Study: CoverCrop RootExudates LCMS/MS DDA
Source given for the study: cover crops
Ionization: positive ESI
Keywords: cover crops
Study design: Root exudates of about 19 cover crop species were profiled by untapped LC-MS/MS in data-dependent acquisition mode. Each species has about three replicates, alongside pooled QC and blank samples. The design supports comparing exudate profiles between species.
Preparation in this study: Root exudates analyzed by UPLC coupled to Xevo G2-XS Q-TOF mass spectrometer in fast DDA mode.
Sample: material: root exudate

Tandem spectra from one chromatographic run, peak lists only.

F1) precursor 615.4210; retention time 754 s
89.0607 = 48, 155.0857 = 62, 177.0304 = 64, 180.0791 = 50, 263.1903 = 100, 334.2374 = 78, 404.8697 = 48, 448.2067 = 52, 449.1662 = 65, 493.1518 = 55, 500.4486 = 55, 525.1212 = 59, 545.8162 = 79, 598.5303 = 69

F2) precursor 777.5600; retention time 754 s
115.0772 = 1, 159.1433 = 1, 216.1281 = 1, 223.1418 = 1, 253.2247 = 1, 302.0484 = 1, 307.2331 = 1, 372.2387 = 1, 584.1378 = 1, 636.4263 = 1, 674.5080 = 1, 695.9471 = 1, 732.4708 = 1, 777.5680 = 100

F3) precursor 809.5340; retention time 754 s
101.0990 = 2, 115.0758 = 1, 175.1327 = 3, 215.1323 = 2, 243.8140 = 2, 267.1781 = 2, 461.3138 = 2, 499.1003 = 1, 556.0317 = 2, 686.9492 = 2, 694.9460 = 2, 741.3884 = 2, 800.4767 = 1, 809.5378 = 100

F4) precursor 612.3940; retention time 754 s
189.1693 = 48, 194.1325 = 65, 312.2992 = 100, 332.0850 = 61, 334.1267 = 50, 337.1975 = 76, 393.2473 = 53, 400.8453 = 53, 528.2817 = 61, 538.3793 = 56, 549.4749 = 53, 557.6713 = 50

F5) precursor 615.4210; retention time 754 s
57.0704 = 45, 102.0669 = 49, 153.1218 = 41, 186.1238 = 52, 235.1407 = 40, 311.2056 = 52, 375.2237 = 100, 544.3948 = 40, 567.3477 = 44, 593.8903 = 44, 606.9355 = 49

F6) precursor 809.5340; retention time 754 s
186.1221 = 1, 236.1526 = 2, 301.8537 = 1, 332.2184 = 2, 503.0713 = 3, 503.3210 = 1, 516.8455 = 1, 525.1649 = 3, 571.2590 = 2, 664.8101 = 2, 666.6432 = 2, 728.8367 = 2, 796.9772 = 2, 809.5433 = 100

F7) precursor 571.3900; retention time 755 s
209.0900 = 48, 264.0315 = 54, 334.9688 = 100, 470.3777 = 58

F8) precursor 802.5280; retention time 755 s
177.0303 = 1, 233.1795 = 1, 253.1987 = 1, 271.2643 = 1, 345.2570 = 1, 369.2321 = 1, 568.5923 = 1, 569.4666 = 1, 631.3771 = 1, 656.2239 = 1, 672.8897 = 1, 688.4717 = 1, 706.6578 = 1, 802.5309 = 100

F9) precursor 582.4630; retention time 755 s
83.0884 = 19, 85.1033 = 24, 89.0623 = 47, 103.0797 = 30, 118.0914 = 19, 131.1196 = 25, 315.3016 = 21, 339.2856 = 19, 359.2204 = 100, 437.2664 = 21, 445.1606 = 18, 478.0178 = 21, 519.8288 = 18, 537.5589 = 20

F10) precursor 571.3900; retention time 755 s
87.0489 = 26, 175.1393 = 32, 353.7610 = 26, 387.7221 = 29, 427.2378 = 34, 440.7315 = 55, 517.3051 = 100, 519.6511 = 50, 533.3955 = 27

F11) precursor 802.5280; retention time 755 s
159.1078 = 1, 525.3410 = 1, 567.8193 = 1, 594.6091 = 1, 598.3353 = 1, 640.4344 = 1, 643.8699 = 1, 674.3622 = 1, 684.4261 = 1, 761.9919 = 1, 765.5360 = 1, 774.3912 = 1, 800.0113 = 1, 802.5306 = 100

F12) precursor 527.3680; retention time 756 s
164.9124 = 38, 254.2962 = 67, 283.1899 = 82, 372.2122 = 49, 487.3612 = 40, 500.2840 = 56, 510.4750 = 100

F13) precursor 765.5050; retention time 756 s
244.1796 = 1, 268.1739 = 1, 284.1718 = 1, 353.1607 = 1, 386.3121 = 1, 472.2525 = 1, 572.3670 = 1, 656.3492 = 1, 682.3248 = 1, 696.6796 = 1, 697.4487 = 2, 730.4238 = 1, 736.4991 = 1, 765.5142 = 100

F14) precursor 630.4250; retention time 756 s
59.0548 = 11, 117.0921 = 100, 117.0991 = 32, 278.6941 = 14, 291.1594 = 19, 293.2162 = 27, 331.2085 = 16, 355.0800 = 21, 356.0763 = 16, 357.0742 = 24, 374.1176 = 13, 547.3840 = 14, 603.4013 = 11, 630.4313 = 19

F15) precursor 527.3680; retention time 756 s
185.1355 = 40, 201.1138 = 31, 264.9852 = 88, 283.2818 = 27, 284.3053 = 53, 290.1922 = 26, 327.2116 = 40, 328.2180 = 55, 345.1144 = 44, 378.1814 = 46, 405.3509 = 28, 481.3733 = 28, 495.2531 = 29, 510.4893 = 100

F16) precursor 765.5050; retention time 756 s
99.0440 = 1, 240.1602 = 1, 289.0858 = 1, 311.1333 = 2, 341.1272 = 1, 395.2703 = 1, 447.2870 = 1, 489.3593 = 1, 623.1267 = 1, 629.1478 = 1, 652.1906 = 1, 698.7549 = 1, 729.7908 = 1, 765.5134 = 100

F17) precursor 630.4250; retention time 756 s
115.0767 = 60, 117.0915 = 46, 167.1748 = 32, 175.1387 = 100, 223.0640 = 38, 341.0283 = 44, 356.0765 = 49, 357.0693 = 99, 358.0914 = 36, 389.2456 = 79, 429.1075 = 38, 447.3079 = 66, 506.3578 = 40, 563.3769 = 47

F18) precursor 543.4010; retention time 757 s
463.1761 = 100, 463.2000 = 54, 502.4201 = 50, 502.7007 = 43

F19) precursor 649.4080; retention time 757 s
108.0839 = 2, 117.0892 = 10, 175.1327 = 6, 175.1456 = 3, 217.0378 = 2, 243.1674 = 3, 277.1935 = 2, 335.2521 = 2, 407.4933 = 3, 470.3724 = 2, 631.5217 = 4, 631.5416 = 2, 641.9523 = 3, 649.4136 = 100

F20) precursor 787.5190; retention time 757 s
99.0792 = 1, 116.0846 = 1, 231.1696 = 1, 253.1595 = 1, 301.2043 = 1, 384.2100 = 1, 445.2124 = 1, 564.6506 = 1, 627.3230 = 2, 638.5938 = 1, 654.8707 = 2, 690.3694 = 1, 772.6359 = 1, 787.5261 = 100

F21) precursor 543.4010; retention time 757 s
525.4492 = 100

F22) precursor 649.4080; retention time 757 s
115.0892 = 27, 117.0892 = 100, 117.0985 = 31, 180.1426 = 62, 191.0814 = 55, 233.1725 = 28, 291.2155 = 32, 322.6988 = 33, 349.2638 = 36, 383.2315 = 24, 398.4028 = 24, 452.2796 = 33, 557.9693 = 26, 591.4366 = 22

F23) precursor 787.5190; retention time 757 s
75.0411 = 1, 121.0711 = 2, 149.0594 = 1, 313.1509 = 1, 426.7963 = 2, 541.6204 = 2, 642.4440 = 2, 667.3159 = 1, 681.9001 = 1, 689.3447 = 2, 734.5248 = 1, 738.0000 = 1, 759.5698 = 1, 787.5269 = 100

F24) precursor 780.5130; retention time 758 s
534.4205 = 1, 580.2960 = 1, 598.8777 = 1, 673.6595 = 2, 712.5065 = 1, 716.5117 = 1, 736.5091 = 1, 739.0197 = 1, 749.0859 = 1, 752.0075 = 1, 780.5181 = 100

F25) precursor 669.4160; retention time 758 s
100.0909 = 56, 100.1161 = 20, 233.1891 = 28, 294.1300 = 31, 313.3134 = 24, 354.2607 = 21, 483.2062 = 20, 524.4899 = 28, 529.3987 = 22, 578.4050 = 40, 596.3679 = 22, 641.4341 = 40, 641.9254 = 100, 651.4116 = 44

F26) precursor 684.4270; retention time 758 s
145.0837 = 52, 155.1763 = 52, 157.0998 = 65, 222.1447 = 50, 254.2171 = 60, 266.1728 = 62, 333.2131 = 100, 369.1057 = 54, 444.0636 = 50, 538.0087 = 48, 622.4631 = 50, 641.4398 = 60, 641.9258 = 85, 654.9268 = 50

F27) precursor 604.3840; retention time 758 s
112.1126 = 7, 117.0928 = 11, 171.1238 = 10, 244.1631 = 8, 271.2184 = 7, 280.2125 = 6, 348.2247 = 8, 354.1436 = 9, 386.3579 = 9, 495.8428 = 12, 544.4664 = 7, 561.3586 = 11, 582.0464 = 6, 604.3873 = 100

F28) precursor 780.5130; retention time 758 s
349.2671 = 1, 534.8392 = 1, 592.5808 = 1, 617.5704 = 1, 660.4913 = 1, 683.0076 = 1, 739.0029 = 1, 780.5171 = 100

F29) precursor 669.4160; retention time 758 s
89.0681 = 20, 117.0924 = 19, 201.0953 = 27, 361.9650 = 20, 366.2296 = 15, 452.0765 = 14, 465.8132 = 39, 467.2757 = 19, 595.3473 = 18, 615.2411 = 14, 641.4373 = 100, 641.9320 = 30, 650.0775 = 27, 655.6462 = 18

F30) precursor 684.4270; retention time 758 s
103.0740 = 4, 115.0751 = 4, 117.0932 = 4, 247.1869 = 2, 327.3614 = 4, 349.0988 = 4, 440.5408 = 2, 544.3480 = 2, 594.2847 = 2, 641.7885 = 4, 641.9396 = 5, 646.0519 = 2, 656.7398 = 2, 684.4354 = 100

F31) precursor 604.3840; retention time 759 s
95.0881 = 18, 102.1021 = 22, 109.1064 = 43, 279.2787 = 21, 285.1548 = 28, 292.1916 = 100, 312.0640 = 20, 437.2181 = 30, 460.3147 = 17, 465.2719 = 32, 531.8422 = 38, 573.9148 = 27, 575.5670 = 19, 591.8901 = 23

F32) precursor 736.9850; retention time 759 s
117.0966 = 1, 145.1293 = 1, 309.1970 = 1, 369.7385 = 1, 433.3352 = 1, 438.2631 = 1, 476.8180 = 1, 481.3573 = 2, 485.2496 = 1, 605.3313 = 1, 671.0999 = 1, 675.4393 = 1, 736.9945 = 100

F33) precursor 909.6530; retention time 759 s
213.1377 = 1, 439.0059 = 1, 592.4536 = 1, 596.4271 = 1, 618.8607 = 1, 659.2791 = 1, 687.4530 = 3, 707.2121 = 1, 746.7495 = 2, 802.0270 = 1, 833.2545 = 1, 875.5653 = 1, 875.5941 = 1, 909.6470 = 100

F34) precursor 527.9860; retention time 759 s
89.0595 = 71, 211.1470 = 71, 249.1642 = 65, 254.1507 = 100, 323.2921 = 82, 326.9173 = 71, 328.2724 = 91, 356.9907 = 79, 369.1385 = 65, 369.2654 = 85, 444.3875 = 88, 488.3646 = 97, 500.2736 = 68, 509.2222 = 82

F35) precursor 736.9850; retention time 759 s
175.1287 = 1, 322.1805 = 1, 447.2966 = 1, 564.3227 = 1, 612.5309 = 1, 652.0882 = 2, 660.4883 = 1, 696.3802 = 1, 706.5113 = 1, 709.1309 = 2, 714.8054 = 1, 715.1224 = 1, 718.2831 = 1, 736.9942 = 100

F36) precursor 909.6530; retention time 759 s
159.1380 = 1, 173.1180 = 1, 203.1740 = 1, 281.8860 = 1, 637.7866 = 1, 670.9093 = 1, 708.8536 = 1, 783.5084 = 1, 788.9641 = 1, 795.5033 = 1, 851.0923 = 1, 875.5802 = 1, 880.9666 = 1, 909.6464 = 100

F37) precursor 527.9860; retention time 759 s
124.0952 = 51, 134.0934 = 69, 151.1469 = 51, 371.1668 = 57, 374.1636 = 80, 399.2844 = 57, 411.7518 = 84, 449.2622 = 55, 465.3842 = 88, 479.6695 = 96, 487.3968 = 55, 488.2969 = 100, 490.3505 = 57, 494.4052 = 80

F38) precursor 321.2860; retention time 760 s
67.0548 = 22, 69.0706 = 19, 79.0550 = 21, 81.0703 = 66, 83.0858 = 50, 93.0714 = 37, 95.0863 = 100, 97.1015 = 69, 107.0855 = 30, 109.1020 = 67, 121.1013 = 61, 123.1164 = 24, 135.1169 = 45, 149.1349 = 24

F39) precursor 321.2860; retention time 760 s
67.0547 = 18, 69.0693 = 38, 79.0554 = 23, 81.0706 = 63, 83.0853 = 43, 93.0705 = 31, 95.0857 = 100, 97.1024 = 69, 107.0857 = 37, 109.1011 = 48, 121.1004 = 41, 123.1176 = 27, 135.1177 = 39, 149.1322 = 23

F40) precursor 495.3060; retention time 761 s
271.0802 = 15, 323.1862 = 2, 337.2073 = 3, 383.2036 = 100, 384.2087 = 13

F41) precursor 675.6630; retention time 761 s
303.3051 = 7, 321.3173 = 21, 322.3189 = 3, 338.3419 = 100, 339.3435 = 15

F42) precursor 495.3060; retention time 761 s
271.0790 = 14, 337.2019 = 6, 383.2036 = 100, 384.2049 = 11, 455.3444 = 3

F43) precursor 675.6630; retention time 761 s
303.3050 = 8, 321.3177 = 18, 338.3415 = 100, 339.3463 = 19

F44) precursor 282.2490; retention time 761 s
69.0699 = 49, 81.0695 = 34, 81.0790 = 24, 83.0842 = 41, 83.0891 = 29, 91.0608 = 61, 93.0701 = 44, 93.0756 = 37, 95.0852 = 86, 97.1003 = 33, 107.0930 = 25, 121.0989 = 34, 121.1044 = 100, 135.1232 = 31

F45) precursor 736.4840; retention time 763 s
736.0111 = 1, 736.4928 = 100

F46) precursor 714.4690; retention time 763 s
89.0673 = 55, 145.1164 = 55, 159.1380 = 77, 208.0807 = 79, 239.2310 = 53, 418.2947 = 50, 455.3800 = 80, 486.3380 = 62, 517.2684 = 59, 546.3243 = 100, 548.6678 = 74, 582.6939 = 71, 584.2662 = 67, 679.4718 = 94

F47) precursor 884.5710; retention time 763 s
81.0248 = 1, 319.2207 = 1, 409.3654 = 1, 491.0128 = 1, 514.3257 = 1, 527.2467 = 1, 718.4404 = 1, 767.2885 = 1, 798.2228 = 1, 802.9552 = 1, 838.1033 = 1, 839.5364 = 1, 867.5715 = 1, 884.5663 = 100

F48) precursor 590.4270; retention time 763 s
89.0621 = 25, 101.0604 = 78, 117.0909 = 36, 275.1789 = 25, 321.2245 = 36, 333.1703 = 28, 408.1514 = 28, 424.2351 = 43, 433.4174 = 72, 455.2912 = 100, 496.9865 = 29, 547.3570 = 49, 561.8997 = 36, 566.7227 = 45

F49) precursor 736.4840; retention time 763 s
736.3987 = 1, 736.4935 = 100, 736.6860 = 1, 736.9351 = 2

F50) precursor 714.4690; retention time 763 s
116.0891 = 1, 133.0863 = 1, 147.1048 = 1, 379.2509 = 1, 494.4153 = 1, 710.4785 = 1, 714.4786 = 100

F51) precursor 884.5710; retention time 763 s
105.0781 = 1, 291.2262 = 1, 354.1847 = 1, 513.6714 = 3, 654.2021 = 1, 682.4321 = 1, 714.4590 = 1, 723.1660 = 2, 748.8221 = 1, 767.3175 = 1, 826.8364 = 1, 868.3425 = 2, 876.1247 = 2, 884.5649 = 100

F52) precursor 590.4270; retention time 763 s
159.1125 = 60, 186.1362 = 32, 194.1234 = 39, 233.1611 = 41, 349.2232 = 35, 377.0912 = 38, 438.2872 = 32, 445.3173 = 43, 473.8296 = 49, 475.3410 = 33, 529.5278 = 100, 568.0317 = 32, 568.3718 = 87, 582.4110 = 39

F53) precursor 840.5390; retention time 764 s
294.9778 = 1, 429.7654 = 1, 840.5411 = 100

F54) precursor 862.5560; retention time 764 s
117.0972 = 2, 226.0237 = 1, 475.0916 = 1, 574.2355 = 1, 603.5044 = 1, 628.9604 = 1, 630.1098 = 1, 696.6737 = 1, 718.8224 = 1, 745.3800 = 1, 778.0598 = 2, 782.1425 = 1, 804.6140 = 1, 862.5539 = 100

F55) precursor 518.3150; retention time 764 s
100.1146 = 34, 100.1186 = 100, 146.0880 = 56, 164.1407 = 45, 199.1914 = 36, 223.1307 = 59, 305.2940 = 47, 332.4125 = 40, 361.6886 = 54, 380.1151 = 39, 389.3760 = 78, 401.3373 = 43, 482.0652 = 43, 508.6084 = 50

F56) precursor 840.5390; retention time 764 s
613.6075 = 1, 659.2291 = 1, 781.5060 = 1, 787.2744 = 1, 797.4575 = 1, 822.4871 = 1, 840.5406 = 100

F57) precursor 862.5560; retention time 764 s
243.2558 = 1, 363.0888 = 1, 462.8652 = 1, 518.3926 = 1, 531.5344 = 1, 553.3153 = 1, 700.9744 = 1, 734.5234 = 1, 751.4522 = 1, 771.8804 = 1, 805.5166 = 1, 819.0261 = 1, 846.2205 = 1, 862.5561 = 100

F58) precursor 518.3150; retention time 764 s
55.0307 = 72, 244.0836 = 81, 279.1599 = 100, 308.1174 = 58, 319.6640 = 56, 335.2301 = 56, 445.4820 = 74, 454.2977 = 51, 474.3083 = 95, 474.3277 = 84, 477.3587 = 79, 482.2464 = 79, 490.1923 = 74, 509.2015 = 63

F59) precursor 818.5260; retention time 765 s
818.0447 = 1, 818.4723 = 1, 818.5278 = 100, 818.6185 = 1

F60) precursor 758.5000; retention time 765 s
339.7361 = 1, 346.2366 = 1, 347.2508 = 1, 413.1942 = 1, 422.0408 = 1, 489.8620 = 1, 509.5963 = 1, 552.2938 = 1, 664.0865 = 1, 737.4796 = 1, 758.5061 = 100

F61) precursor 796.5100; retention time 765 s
133.0936 = 1, 177.1135 = 1, 796.5143 = 100

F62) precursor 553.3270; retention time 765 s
215.0836 = 32, 256.1004 = 52, 279.1335 = 32, 295.2964 = 35, 341.3035 = 64, 423.9388 = 43, 441.2943 = 84, 469.3090 = 52, 479.5699 = 44, 482.5159 = 33, 486.0386 = 33, 510.0797 = 44, 512.3804 = 40, 536.5140 = 100

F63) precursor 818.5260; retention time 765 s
598.3095 = 1, 696.3536 = 1, 818.5267 = 100

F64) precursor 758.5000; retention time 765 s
180.1160 = 1, 184.0756 = 1, 207.0779 = 1, 254.9766 = 1, 268.1405 = 1, 369.2480 = 1, 565.5222 = 1, 587.5340 = 1, 690.4951 = 1, 715.4933 = 1, 740.6218 = 1, 756.6178 = 1, 758.5063 = 100

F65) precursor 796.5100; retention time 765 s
434.1076 = 1, 796.5157 = 100

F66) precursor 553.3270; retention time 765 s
133.0875 = 49, 173.0653 = 98, 221.1497 = 73, 225.1862 = 49, 243.9496 = 100, 266.0910 = 55, 276.1582 = 69, 289.2339 = 69, 382.3362 = 49, 420.3683 = 61, 478.1296 = 53, 513.3026 = 49, 524.9916 = 53, 536.5098 = 94

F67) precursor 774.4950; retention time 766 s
424.2020 = 1, 774.5016 = 100

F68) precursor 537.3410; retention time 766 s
83.0836 = 8, 125.1244 = 9, 144.0820 = 21, 188.1098 = 14, 222.1333 = 14, 241.8978 = 8, 249.0914 = 8, 272.9588 = 8, 297.2945 = 8, 413.3342 = 19, 438.3043 = 11, 497.2813 = 100, 520.4792 = 12, 525.2918 = 8

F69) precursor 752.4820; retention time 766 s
624.3690 = 1, 674.9641 = 1, 725.4764 = 1, 752.4885 = 100

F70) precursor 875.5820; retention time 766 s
159.1396 = 1, 232.1655 = 1, 324.2180 = 2, 427.2079 = 2, 464.2844 = 1, 561.8979 = 1, 567.2043 = 2, 594.8791 = 1, 616.3984 = 1, 646.4611 = 1, 707.8228 = 1, 771.4572 = 1, 790.4417 = 2, 875.5782 = 100

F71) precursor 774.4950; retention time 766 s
774.0062 = 1, 774.5018 = 100

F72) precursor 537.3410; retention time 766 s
111.0861 = 10, 177.0208 = 12, 229.0180 = 9, 281.1259 = 9, 298.2850 = 8, 413.3194 = 24, 413.3383 = 16, 421.2614 = 7, 441.2364 = 17, 497.2896 = 100, 497.4331 = 9, 520.2711 = 7, 527.2549 = 9, 537.3431 = 53

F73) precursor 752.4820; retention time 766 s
278.7137 = 1, 752.4882 = 100

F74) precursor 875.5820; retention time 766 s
108.0891 = 1, 139.9152 = 1, 169.1947 = 1, 175.1273 = 1, 233.1789 = 2, 390.0434 = 1, 519.2699 = 1, 690.6362 = 1, 728.8254 = 1, 791.5449 = 1, 857.6506 = 1, 860.0371 = 1, 863.9930 = 1, 875.5817 = 100

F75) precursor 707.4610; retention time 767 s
133.0885 = 75, 316.2007 = 100, 437.2162 = 77

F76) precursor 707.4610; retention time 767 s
423.1962 = 60, 423.2248 = 43, 512.3767 = 58, 519.3786 = 65, 533.3647 = 31, 533.3997 = 67, 534.3874 = 32, 582.5252 = 49, 671.4529 = 47, 672.3801 = 54, 687.1203 = 100

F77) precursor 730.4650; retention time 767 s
729.9827 = 1, 730.4748 = 100

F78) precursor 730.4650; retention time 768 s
730.4732 = 100

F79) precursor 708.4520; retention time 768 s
708.4627 = 100

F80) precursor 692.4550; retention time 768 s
295.2262 = 76, 321.1500 = 96, 413.2726 = 72, 518.2881 = 73, 619.4285 = 97, 664.4481 = 100

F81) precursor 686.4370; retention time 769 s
117.0936 = 100

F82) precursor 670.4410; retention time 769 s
133.0896 = 100

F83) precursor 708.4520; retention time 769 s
708.4626 = 100, 708.5256 = 1, 708.7803 = 1

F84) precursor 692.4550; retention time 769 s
555.8825 = 100

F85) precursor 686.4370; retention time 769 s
686.4489 = 100

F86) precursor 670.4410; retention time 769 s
117.1016 = 100, 576.9001 = 67, 585.7246 = 76

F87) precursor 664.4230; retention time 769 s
663.9489 = 1, 664.4355 = 100, 664.5076 = 1

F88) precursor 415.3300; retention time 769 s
81.0705 = 34, 95.0844 = 35, 159.1162 = 49, 161.0999 = 24, 163.1225 = 22, 175.1132 = 70, 185.1303 = 29, 197.1349 = 19, 199.1473 = 20, 271.2057 = 24, 379.3275 = 38, 379.3465 = 41, 397.3465 = 100, 398.3574 = 35

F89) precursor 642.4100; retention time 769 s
518.6151 = 100

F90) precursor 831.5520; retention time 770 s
131.1145 = 1, 221.0839 = 1, 222.0916 = 1, 222.1367 = 1, 296.1133 = 1, 330.3098 = 1, 341.0227 = 1, 355.0702 = 10, 356.0762 = 1, 429.0788 = 1, 430.0899 = 1, 657.7197 = 1, 687.2137 = 1, 831.5549 = 100

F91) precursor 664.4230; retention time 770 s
664.4351 = 100
